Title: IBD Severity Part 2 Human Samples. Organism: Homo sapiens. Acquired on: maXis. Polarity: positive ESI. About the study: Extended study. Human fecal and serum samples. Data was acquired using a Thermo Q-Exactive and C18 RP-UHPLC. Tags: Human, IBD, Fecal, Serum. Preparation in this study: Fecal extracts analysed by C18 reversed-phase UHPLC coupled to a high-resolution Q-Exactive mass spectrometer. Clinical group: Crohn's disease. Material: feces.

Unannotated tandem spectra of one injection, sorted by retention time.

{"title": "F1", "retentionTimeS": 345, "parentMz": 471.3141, "Mz": [136.9225,188.9203,296.1954,410.2047,411.2420,427.2164,428.2215,433.2296,434.2531,435.2487,436.2482,445.1841,445.2285,446.2302,447.2472,463.2318,469.2937,471.3071], "abundance": [2.6,2.2,2.1,2.2,6.7,21.9,7.3,12.3,2.5,3.4,2.8,2.5,42.7,13.6,3.9,10.0,15.5,100.0]}

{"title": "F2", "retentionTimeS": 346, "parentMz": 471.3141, "Mz": [80.9477,85.1018,155.0141,184.0750,285.2464,411.2213,427.2147,429.2337,431.2587,433.2350,435.2516,436.2419,445.2277,446.2310,447.2433,463.2428,469.2867,471.3098], "abundance": [3.8,3.8,3.6,12.9,10.8,10.4,23.6,18.2,4.0,6.0,5.1,4.0,42.6,16.1,19.1,3.9,16.8,100.0]}

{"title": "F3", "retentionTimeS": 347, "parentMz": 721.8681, "Mz": [83.0488,89.0596,133.0845,144.0756,166.0875,177.1166,199.1240,301.1646,335.2278,337.2304,382.1942,437.1934,438.1973,488.0934,498.7316,712.8594,719.3994,721.8701], "abundance": [5.9,11.8,24.8,7.8,8.0,7.0,10.0,6.5,5.8,6.9,6.4,100.0,33.1,5.8,6.6,6.0,7.9,7.8]}

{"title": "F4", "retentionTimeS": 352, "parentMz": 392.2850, "Mz": [67.0549,79.0549,81.0346,85.0287,91.0528,93.0698,95.0863,105.0709,117.0707,119.0853,121.1042,129.0707,133.0650,133.1032,144.1033,161.1376,245.1539], "abundance": [11.0,5.2,6.8,100.0,9.6,9.4,4.9,11.4,5.6,8.0,6.8,4.4,7.0,6.3,6.0,4.2,4.8]}

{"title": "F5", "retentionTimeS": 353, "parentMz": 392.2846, "Mz": [81.0356,85.0284,91.0552,105.0683,109.0996,119.0852,121.1040,123.0813,133.0634,133.1005,139.9825,144.1044,149.1326,199.1511,203.1775,333.2033,351.1800,353.1917], "abundance": [5.6,100.0,5.7,9.4,7.9,5.1,6.3,4.6,4.7,9.0,4.3,10.5,6.7,7.1,4.3,6.5,5.3,10.3]}

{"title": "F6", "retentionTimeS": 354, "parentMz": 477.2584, "Mz": [395.2258,396.2292,413.2366,414.2409,431.2479,432.2545,433.2504,449.2582,450.2617,451.2659,467.2678,468.2721], "abundance": [18.2,5.7,28.9,8.8,73.6,23.3,4.2,100.0,27.1,4.1,15.8,5.3]}

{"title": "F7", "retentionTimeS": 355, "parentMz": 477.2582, "Mz": [395.2283,396.2326,413.2349,414.2441,431.2481,432.2507,433.2480,449.2579,450.2614,467.2699,468.2719], "abundance": [9.9,4.3,21.3,7.1,63.8,21.9,4.1,100.0,30.7,16.1,6.1]}

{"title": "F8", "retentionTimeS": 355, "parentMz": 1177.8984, "Mz": [357.2794,358.2820,375.2911,376.2928,393.2992,749.5670,785.5911,786.5982], "abundance": [100.0,22.9,34.6,8.4,6.8,4.2,19.2,11.9]}

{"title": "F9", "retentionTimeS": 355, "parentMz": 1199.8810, "Mz": [155.0742,415.2820,416.2859,433.2955,434.2964,807.5829,808.5729,809.5812], "abundance": [8.0,100.0,28.6,31.3,6.5,28.4,23.9,7.0]}

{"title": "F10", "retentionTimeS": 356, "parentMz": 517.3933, "Mz": [123.0545,124.0831,141.0648,219.1416,301.1682,413.2396,414.2403,431.2469,432.2477,449.2566,450.2666,467.2640,468.2690,475.3142,487.3745,488.3795,515.2967,515.3749], "abundance": [6.6,5.3,5.4,5.8,9.1,12.6,5.6,59.1,16.1,100.0,14.5,26.8,8.5,7.6,78.1,23.1,6.8,27.5]}

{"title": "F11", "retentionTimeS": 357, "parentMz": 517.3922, "Mz": [187.1519,357.2737,395.2220,413.2374,414.2417,431.2474,432.2526,433.2613,449.2596,450.2611,451.2605,467.2677,468.2726,487.3774,488.3772,514.3208,515.3747,517.3852], "abundance": [3.6,6.2,5.0,16.1,4.4,53.5,13.9,3.4,76.5,21.5,6.6,26.8,10.8,21.2,8.0,6.8,15.3,100.0]}

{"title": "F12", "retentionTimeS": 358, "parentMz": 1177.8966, "Mz": [357.2796,358.2826,375.2901,376.2934,393.3004,767.5818,768.5860,785.5926,786.5964,787.6000], "abundance": [72.0,18.0,37.3,9.8,6.4,10.2,5.4,100.0,52.1,14.9]}

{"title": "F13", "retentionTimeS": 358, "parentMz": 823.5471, "Mz": [357.2799,358.2791,381.3158,399.3226,428.2515,429.2407,431.2559,432.2560,433.2603,437.2004,437.2691,449.2602,450.2631,467.2693,627.3932,627.8978,757.5145,823.5403], "abundance": [7.8,5.2,5.1,4.5,8.7,4.9,34.7,11.9,6.1,4.5,7.6,18.2,6.5,16.1,13.7,20.0,4.5,100.0]}

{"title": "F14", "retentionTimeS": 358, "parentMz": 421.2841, "Mz": [79.0580,107.0864,135.1160,149.1311,161.1288,175.1514,187.1479,233.1848,249.1847,357.2793,358.2807,359.2891,401.3582,410.2096,411.1973,412.1997,413.2053,419.2661], "abundance": [7.9,9.5,13.0,8.7,8.2,18.6,8.6,8.6,9.6,100.0,34.3,29.0,8.1,8.5,23.8,13.6,11.9,11.4]}

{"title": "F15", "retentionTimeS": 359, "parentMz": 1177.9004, "Mz": [357.2794,358.2826,375.2900,376.2934,393.3004,767.5823,768.5864,785.5937,786.5964,787.5999], "abundance": [80.1,29.1,54.5,14.9,10.1,17.7,9.1,100.0,75.7,23.3]}

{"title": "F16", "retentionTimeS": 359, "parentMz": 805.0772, "Mz": [357.2797,413.2666,415.2823,416.2859,433.2931,608.4196,608.9213,609.4216], "abundance": [5.0,7.0,100.0,20.4,15.2,26.1,19.3,8.2]}

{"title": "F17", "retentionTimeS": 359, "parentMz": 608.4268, "Mz": [357.2796,358.2822,403.2669,412.2729,412.7751,431.2470,449.2577,467.2684,599.4171,608.4189], "abundance": [100.0,26.5,6.0,8.1,4.3,4.6,7.7,4.0,4.2,13.3]}

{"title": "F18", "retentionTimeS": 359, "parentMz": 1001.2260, "Mz": [607.4122,607.9149,608.4204,608.9221,609.4224,609.9250,610.4208,804.5653,805.0677,805.5705], "abundance": [8.3,9.7,100.0,70.9,31.2,12.1,4.6,7.9,8.2,4.6]}

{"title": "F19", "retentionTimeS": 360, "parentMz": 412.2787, "Mz": [135.1176,149.1335,161.1320,215.1800,221.1548,243.2121,247.1719,261.1856,275.2010,339.2698,357.2795,358.2829], "abundance": [5.2,4.5,4.1,5.2,5.0,4.1,5.2,5.6,4.9,8.8,100.0,21.2]}

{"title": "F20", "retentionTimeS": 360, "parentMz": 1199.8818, "Mz": [413.2665,414.2701,415.2822,416.2859,433.2929,805.5581,806.5621,807.5741,808.5776,809.5811], "abundance": [27.1,7.6,69.2,17.1,9.5,8.1,4.4,100.0,52.1,13.9]}

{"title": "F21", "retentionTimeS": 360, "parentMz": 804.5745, "Mz": [357.2788,413.2665,414.2702,415.2823,416.2857,433.2927,607.4116,607.9138,608.4180,608.9211,609.4211], "abundance": [6.0,100.0,24.2,78.3,14.3,11.4,10.9,7.6,21.1,15.5,7.4]}

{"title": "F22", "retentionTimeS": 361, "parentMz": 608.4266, "Mz": [339.2683,357.2792,358.2820,402.2586,402.7631,403.2673,410.2580,410.7597,411.2657,411.7677,412.2703,447.2430,449.2589,608.4194], "abundance": [5.2,100.0,27.6,7.1,4.3,4.6,17.8,8.4,23.2,10.3,6.9,7.2,5.2,9.8]}

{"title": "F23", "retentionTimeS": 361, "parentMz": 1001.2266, "Mz": [357.2812,606.4047,606.9060,607.4117,607.9133,608.4189,608.9208,609.4220,609.9247,804.5640,805.0639,821.5253], "abundance": [4.2,8.8,8.8,65.5,52.0,100.0,64.3,28.5,9.3,9.6,9.0,5.5]}

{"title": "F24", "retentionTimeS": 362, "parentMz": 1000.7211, "Mz": [606.4017,607.4123,607.9139,608.4197,608.9200,609.4231,609.9227,804.5643,805.0686,805.5677], "abundance": [5.6,45.5,38.9,100.0,71.7,28.7,8.8,11.5,11.1,6.3]}

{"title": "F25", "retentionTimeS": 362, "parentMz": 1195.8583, "Mz": [413.2668,415.2826,805.5593,806.5598,807.5746,808.5781,809.5810], "abundance": [7.6,7.8,14.6,6.9,100.0,42.7,7.2]}

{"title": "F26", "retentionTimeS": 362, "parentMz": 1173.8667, "Mz": [357.2796,358.2827,375.2903,376.2935,393.3004,767.5817,768.5851,783.5780,785.5921,786.5963,787.6020], "abundance": [81.6,16.5,39.4,8.2,6.8,10.4,4.5,7.9,100.0,42.3,7.8]}

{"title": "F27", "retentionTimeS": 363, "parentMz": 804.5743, "Mz": [357.2798,413.2667,414.2698,415.2820,416.2854,433.2938,607.4106,607.9135,608.4199,608.9211,609.4232], "abundance": [7.1,85.8,22.7,100.0,18.9,15.1,9.1,8.2,23.3,19.1,7.4]}

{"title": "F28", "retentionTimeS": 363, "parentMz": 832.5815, "Mz": [299.2594,300.2609,357.2790,358.2816,379.2286,383.3303,384.3301,401.3410,402.3445,419.3492,422.2652,423.2673,437.1933,437.2614,440.2776,441.2805,443.3129], "abundance": [45.5,7.7,25.9,5.5,4.7,14.7,4.2,19.3,7.5,5.4,18.0,4.3,8.5,5.6,100.0,20.2,5.6]}

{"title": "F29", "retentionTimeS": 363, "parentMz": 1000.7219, "Mz": [606.4042,606.9059,607.4111,607.9141,608.4183,608.9213,609.4236,609.9222,785.6000,804.5672,805.0623,805.5681,821.5243], "abundance": [8.8,6.7,44.1,35.2,100.0,64.7,28.5,7.4,5.3,5.4,11.7,5.7,4.8]}

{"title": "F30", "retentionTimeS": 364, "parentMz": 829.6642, "Mz": [299.2591,300.2631,357.2796,358.2830,379.2252,383.3331,384.3346,401.3416,402.3481,422.2649,434.7525,435.2492,435.7599,436.2592,437.1954,437.2651,440.2781,441.2816], "abundance": [56.6,9.3,58.3,13.6,6.9,31.5,7.9,46.8,13.3,23.5,7.6,18.8,9.6,12.2,11.6,28.4,100.0,16.0]}

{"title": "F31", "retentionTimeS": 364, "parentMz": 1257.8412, "Mz": [155.0716,471.2266,472.2251,473.2391,473.3225,474.2434,474.3279,475.2402,476.2406,863.5177,864.5168,865.5278,865.6063,866.5295,866.6301,867.5347,867.6087,868.5289], "abundance": [9.0,18.1,8.4,100.0,21.6,27.7,9.2,34.0,9.2,9.9,9.3,47.9,14.6,33.2,5.5,20.8,6.5,5.3]}

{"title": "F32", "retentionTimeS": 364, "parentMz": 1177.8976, "Mz": [357.2787,358.2816,359.2830,373.2736,375.2903,376.2956,393.3001,394.3056,767.5856,768.5828,783.5784,784.5731,785.5912,786.5939,787.5987], "abundance": [97.8,23.3,4.9,5.5,46.2,13.6,8.9,5.9,15.1,8.3,15.0,15.2,100.0,49.1,11.5]}

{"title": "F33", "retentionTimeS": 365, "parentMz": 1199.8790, "Mz": [155.0706,191.0932,205.1086,357.2751,413.2681,414.2694,415.2818,416.2885,433.2885,434.2933,473.3216,805.5479,806.5562,807.5765,808.5057,808.5754,809.5846,1157.4037], "abundance": [11.9,7.1,10.6,9.8,78.1,24.8,100.0,24.9,16.1,4.8,5.7,20.7,8.3,99.0,4.9,51.6,16.5,6.9]}

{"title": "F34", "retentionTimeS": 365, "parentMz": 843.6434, "Mz": [355.2628,357.2808,395.2952,396.2963,397.3105,398.3117,413.2654,413.3049,414.3109,415.3202,416.3235], "abundance": [4.5,16.3,22.1,5.7,99.5,31.1,7.0,21.8,8.5,100.0,39.3]}

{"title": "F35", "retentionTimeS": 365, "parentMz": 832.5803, "Mz": [299.2610,300.2737,357.2816,358.2822,365.3220,379.2292,383.3300,384.3305,401.3399,402.3451,422.2643,423.2649,437.1913,437.2598,440.2784,441.2839,443.3077,489.2935], "abundance": [53.4,9.6,77.4,25.6,9.1,10.7,47.9,8.5,26.4,8.3,24.4,11.5,14.6,23.9,100.0,29.4,10.2,19.9]}

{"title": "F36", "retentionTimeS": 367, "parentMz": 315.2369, "Mz": [79.0551,81.0700,93.0696,95.0858,97.0657,107.0853,109.0651,109.1004,110.0689,119.0846,123.0803,131.0854,145.1002,157.1008,159.1188,173.1335,225.0428,226.0484], "abundance": [5.4,9.1,5.8,9.1,72.3,7.1,100.0,4.8,12.3,5.8,10.4,4.8,7.5,6.6,10.0,4.9,8.1,7.2]}

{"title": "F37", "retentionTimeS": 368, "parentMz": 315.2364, "Mz": [79.0540,81.0701,91.0545,95.0862,97.0650,105.0703,109.0650,110.0679,119.0866,123.0810,133.1011,145.1012,147.1171,159.1171,297.2216], "abundance": [8.3,8.5,4.9,5.5,77.5,5.8,100.0,6.6,4.1,17.9,5.0,5.9,4.1,4.1,4.3]}

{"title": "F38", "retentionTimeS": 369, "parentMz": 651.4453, "Mz": [89.0587,102.0669,133.0878,177.1118,221.1400,337.2156,338.2187,339.2219,355.2266,356.2336], "abundance": [9.4,4.8,4.2,4.5,4.6,100.0,21.6,4.6,41.3,11.7]}

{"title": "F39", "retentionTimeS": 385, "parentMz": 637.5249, "Mz": [102.0677,133.0901,149.1362,161.1314,257.2282,258.2227,283.2419,284.2454,301.2550,302.2574,303.2580,311.1959,317.2113,319.2639,329.1946,347.2120,451.1519,583.4175], "abundance": [5.5,6.5,4.9,5.3,24.0,5.7,78.5,21.1,100.0,19.2,5.3,6.8,20.6,5.9,7.6,4.9,7.4,6.0]}

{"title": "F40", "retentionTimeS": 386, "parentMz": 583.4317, "Mz": [293.1788,294.1840,311.1897,312.1932,329.2006,330.2033,347.2111,348.2142,583.4249], "abundance": [21.9,4.7,75.2,14.1,100.0,18.7,76.9,11.7,17.5]}

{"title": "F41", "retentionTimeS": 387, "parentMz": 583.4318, "Mz": [293.1787,294.1845,311.1899,312.1929,329.2007,330.2036,347.2110,348.2138,583.4252], "abundance": [19.0,4.3,87.1,18.6,100.0,15.5,74.0,16.1,15.9]}

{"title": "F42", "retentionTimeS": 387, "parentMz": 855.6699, "Mz": [317.2082,329.1985,347.2100,583.4240,584.4290,585.4330], "abundance": [4.2,10.3,11.0,100.0,38.8,5.9]}

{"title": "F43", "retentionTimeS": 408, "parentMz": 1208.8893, "Mz": [155.0708,173.0805,791.5471,792.5488,793.5517,809.5586,810.5624,811.5715,827.5696,828.5707,1167.8418,1168.8597,1169.8527,1185.8597,1186.8594,1187.8666,1188.8621,1203.8696], "abundance": [20.1,9.9,41.3,20.6,12.5,100.0,41.9,10.5,50.9,20.1,36.5,23.4,9.3,99.0,85.8,38.1,12.9,14.0]}

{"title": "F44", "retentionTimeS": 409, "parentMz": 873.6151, "Mz": [415.2518,416.2594,433.2622,451.2703,452.2798,469.2856,479.2604,492.2949,773.5439,791.5471,792.5493,793.5504,809.5613,810.5589,811.5707,827.5761,828.5778,845.5724], "abundance": [22.4,9.5,29.2,50.0,11.1,11.0,5.5,5.2,10.0,35.5,18.5,8.6,100.0,54.9,12.7,38.7,24.5,6.4]}

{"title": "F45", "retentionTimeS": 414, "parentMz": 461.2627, "Mz": [397.2416,398.2445,415.2538,416.2555,433.2614,434.2654,435.2701,451.2733,452.2743,454.2817], "abundance": [50.2,9.9,65.2,12.3,85.6,24.5,5.8,100.0,30.1,4.1]}

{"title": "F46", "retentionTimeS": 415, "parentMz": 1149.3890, "Mz": [399.2879,400.2906,587.4362,587.9383,588.4388,763.5698,764.0729,764.5778,772.5757,773.0776,773.5788,774.0804,774.5804,775.5848,776.5901,960.7231,961.2257,961.7256], "abundance": [77.1,17.6,26.7,21.1,7.2,9.2,9.5,4.9,99.0,100.0,53.4,22.9,8.0,47.9,20.8,9.5,11.1,7.0]}

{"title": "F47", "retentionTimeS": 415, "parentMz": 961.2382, "Mz": [359.2955,360.2980,399.2876,400.2909,557.4119,587.4355,587.9382,588.4393,736.5548,737.0563,763.5701,764.0729,764.5739,772.5755,773.0795,773.5797,774.0772,775.5837], "abundance": [39.9,12.1,100.0,21.3,11.8,51.0,40.1,13.9,17.5,17.5,12.9,9.2,9.0,30.0,31.7,18.5,8.3,7.9]}

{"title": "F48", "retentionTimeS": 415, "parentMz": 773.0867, "Mz": [359.2954,360.2997,399.2872,400.2909,755.5273], "abundance": [13.7,4.4,100.0,21.5,4.9]}

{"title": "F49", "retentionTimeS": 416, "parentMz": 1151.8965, "Mz": [399.2874,400.2914,587.4350,587.9368,588.4396,763.5694,764.0726,772.5762,773.0778,773.5794,774.0818,774.5803,775.5842,776.5879,777.5892,960.7249,961.2278,961.7270], "abundance": [79.9,19.6,25.5,20.7,7.7,8.4,11.1,90.9,100.0,59.1,20.9,9.0,46.5,26.8,7.6,9.0,10.7,8.9]}

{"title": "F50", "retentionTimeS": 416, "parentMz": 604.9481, "Mz": [83.0861,109.1014,135.1181,149.1327,163.1486,177.1640,195.1382,263.2001,341.2878,357.2789,358.2810,359.2951,360.2987,397.2398,415.2514,433.2639,434.2659,451.2726], "abundance": [7.6,4.9,4.3,7.3,5.3,5.8,5.4,6.0,10.2,18.7,5.1,100.0,29.3,4.8,17.2,19.2,5.3,5.5]}

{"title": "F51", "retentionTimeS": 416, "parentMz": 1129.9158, "Mz": [341.2847,359.2953,360.2986,361.3018,717.5819,735.5925,736.5958,753.6029,754.6065], "abundance": [14.4,100.0,42.5,5.5,4.0,11.1,5.8,19.3,10.1]}

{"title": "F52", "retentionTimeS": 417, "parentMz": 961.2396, "Mz": [359.2950,360.2990,399.2875,400.2913,557.4114,557.9142,587.4358,587.9373,588.4375,736.5568,737.0569,737.5571,763.5726,764.0713,772.5749,773.0789,773.5762,774.0807], "abundance": [48.7,9.3,100.0,22.4,14.9,11.9,65.6,46.2,20.4,19.8,18.4,11.8,15.9,14.5,38.7,36.8,22.1,6.8]}

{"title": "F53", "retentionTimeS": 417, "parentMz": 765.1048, "Mz": [133.0857,341.2859,342.2867,359.2942,360.2997,361.3004,381.2765,382.2790,390.2679,399.2874,400.2905,401.2986], "abundance": [5.3,11.1,5.1,98.2,26.8,4.0,22.7,8.5,12.9,100.0,25.2,4.1]}

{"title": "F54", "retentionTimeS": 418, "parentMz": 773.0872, "Mz": [359.2950,360.2998,399.2875,400.2909,755.5293], "abundance": [16.7,4.1,100.0,20.2,6.1]}

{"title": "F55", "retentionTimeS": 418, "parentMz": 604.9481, "Mz": [83.0852,109.1005,135.1181,149.1342,163.1487,209.1557,249.1851,323.2737,341.2846,357.2798,358.2835,359.2948,360.2992,397.2377,415.2513,433.2615,434.2675,451.2736], "abundance": [7.4,6.1,8.9,6.7,5.5,4.9,9.7,6.3,10.5,16.8,7.5,100.0,24.9,8.4,18.2,16.2,7.0,8.9]}

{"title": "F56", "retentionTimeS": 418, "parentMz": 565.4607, "Mz": [149.1319,163.1476,169.1255,177.1615,195.1374,203.1783,205.1937,209.1550,223.1710,245.2302,249.1871,263.2043,323.2771,341.2873,342.2870,359.2961,360.2982,361.3033], "abundance": [10.2,11.3,4.8,7.8,11.0,5.8,4.5,9.4,6.1,5.8,5.7,11.9,7.7,17.4,7.3,100.0,25.2,4.5]}

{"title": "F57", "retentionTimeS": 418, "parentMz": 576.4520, "Mz": [80.0535,149.1357,177.1606,195.1384,209.1557,235.1681,263.1995,278.2165,319.2223,323.2697,341.2811,359.2951,360.2936,381.2769,382.2781,399.2879,400.2923,401.2913], "abundance": [5.3,6.4,5.2,6.4,5.5,6.1,9.8,5.2,5.8,7.7,15.0,82.5,17.3,28.5,5.7,100.0,35.7,14.6]}

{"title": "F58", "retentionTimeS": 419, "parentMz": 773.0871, "Mz": [359.2941,399.2872,400.2909,755.5274], "abundance": [19.9,100.0,23.0,5.8]}

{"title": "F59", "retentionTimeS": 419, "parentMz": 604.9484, "Mz": [83.0855,109.1016,135.1178,149.1324,163.1501,177.1629,195.1404,249.1846,323.2722,341.2852,342.2994,357.2810,359.2951,360.2977,397.2417,415.2526,433.2615,451.2738], "abundance": [10.3,6.3,5.3,8.9,7.4,4.6,9.4,9.3,5.2,11.9,4.8,19.9,100.0,23.3,8.1,14.7,15.3,4.2]}

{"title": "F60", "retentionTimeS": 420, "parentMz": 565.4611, "Mz": [149.1321,181.1233,191.1798,195.1413,209.1519,249.1855,263.2015,323.2780,341.2817,359.2951,360.2968,361.3068], "abundance": [6.4,6.4,4.2,6.2,4.7,6.8,6.7,6.9,13.7,100.0,31.7,4.4]}

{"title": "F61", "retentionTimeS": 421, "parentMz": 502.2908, "Mz": [397.2406,398.2441,415.2527,416.2574,433.2617,434.2661,435.2650,451.2736,452.2749,453.2800], "abundance": [23.5,4.2,41.7,11.7,64.9,17.7,5.4,100.0,26.7,4.7]}

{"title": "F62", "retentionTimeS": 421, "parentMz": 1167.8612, "Mz": [155.0708,173.0796,791.5496,792.0614,792.5513,793.5524,795.5856,797.5751], "abundance": [5.6,4.3,100.0,15.4,58.5,34.3,4.7,10.9]}

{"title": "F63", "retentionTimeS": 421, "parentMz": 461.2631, "Mz": [67.0523,201.0395,397.2437,397.9251,398.2435,399.2375,403.2624,415.2516,416.2587,433.2615,434.2676,451.2729,452.2743,453.2803], "abundance": [4.8,5.0,52.1,4.5,18.5,6.9,4.3,63.8,18.9,100.0,40.2,88.9,32.6,7.7]}

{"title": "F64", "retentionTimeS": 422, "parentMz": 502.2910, "Mz": [397.2418,398.2445,413.2347,414.2380,415.2570,416.2559,417.2613,431.2467,432.2500,433.2619,434.2633,449.2590,450.2588,451.2731,452.2791,499.3762,500.3883], "abundance": [29.9,5.7,44.5,10.3,49.4,11.4,5.4,40.6,17.1,56.7,20.9,94.2,22.0,100.0,21.2,9.6,8.6]}

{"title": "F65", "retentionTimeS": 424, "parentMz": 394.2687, "Mz": [119.0850,133.1004,135.1175,148.1203,149.1311,155.0673,161.1307,173.0860,176.1572,215.1768,223.1689,229.1606,247.1725,261.1904,321.2533,339.2690,357.2792,358.2836], "abundance": [11.9,10.6,22.8,17.1,8.9,9.1,24.8,14.1,10.7,16.7,8.8,12.4,13.0,8.4,11.9,22.7,100.0,27.2]}

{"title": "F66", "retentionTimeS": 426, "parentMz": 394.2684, "Mz": [85.1036,135.1217,161.1328,175.1491,189.1239,201.1673,207.1391,229.1572,339.2646,357.2823,358.2891,375.2928], "abundance": [39.3,58.0,91.4,46.0,38.0,44.0,54.7,65.3,100.0,84.0,44.0,55.3]}

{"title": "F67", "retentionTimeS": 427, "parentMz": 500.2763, "Mz": [357.2174,413.2362,414.2353,415.2538,431.2457,432.2556,449.2572,450.2633,451.2680,452.2817], "abundance": [5.5,41.7,9.9,5.2,40.6,9.3,100.0,37.7,15.5,7.0]}

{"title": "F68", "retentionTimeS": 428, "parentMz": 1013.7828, "Mz": [89.0600,133.0832,155.0685,323.2509,345.2392,357.2354,639.4872,640.4926,641.4942,645.4938,709.5010,713.5027,714.5078], "abundance": [9.0,4.3,4.0,6.2,43.4,5.8,100.0,47.9,12.3,5.8,6.5,5.8,4.5]}

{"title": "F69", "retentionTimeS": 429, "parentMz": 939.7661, "Mz": [345.2386,357.2328,639.4880,640.4913,641.4935], "abundance": [10.9,4.1,100.0,38.7,9.1]}

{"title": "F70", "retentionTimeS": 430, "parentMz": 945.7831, "Mz": [345.2382,346.2414,640.4911,641.4937,643.4819,645.5024], "abundance": [100.0,19.1,11.4,15.2,4.8,4.2]}

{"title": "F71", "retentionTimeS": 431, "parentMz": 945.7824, "Mz": [345.2382,346.2419,639.4879,640.4918,641.4943,642.4952,643.4810], "abundance": [100.0,17.9,6.7,16.2,21.3,5.6,6.6]}

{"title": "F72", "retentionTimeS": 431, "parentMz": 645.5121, "Mz": [345.2383,346.2719,347.2752], "abundance": [35.3,100.0,19.0]}

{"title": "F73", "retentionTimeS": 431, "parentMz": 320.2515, "Mz": [69.0703,81.0696,93.0697,95.0850,97.0997,109.1026,111.0801,111.1183,121.1031,125.0965,135.1168,139.1107,149.1312,163.1491,247.2443,265.2582,306.2768,307.2659], "abundance": [28.2,57.2,48.8,55.6,34.5,51.2,31.9,27.1,100.0,44.1,27.1,33.2,48.0,40.5,35.8,29.2,68.2,26.6]}

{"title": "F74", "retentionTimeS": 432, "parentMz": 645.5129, "Mz": [345.2385,346.2720,347.2757], "abundance": [81.4,100.0,16.7]}
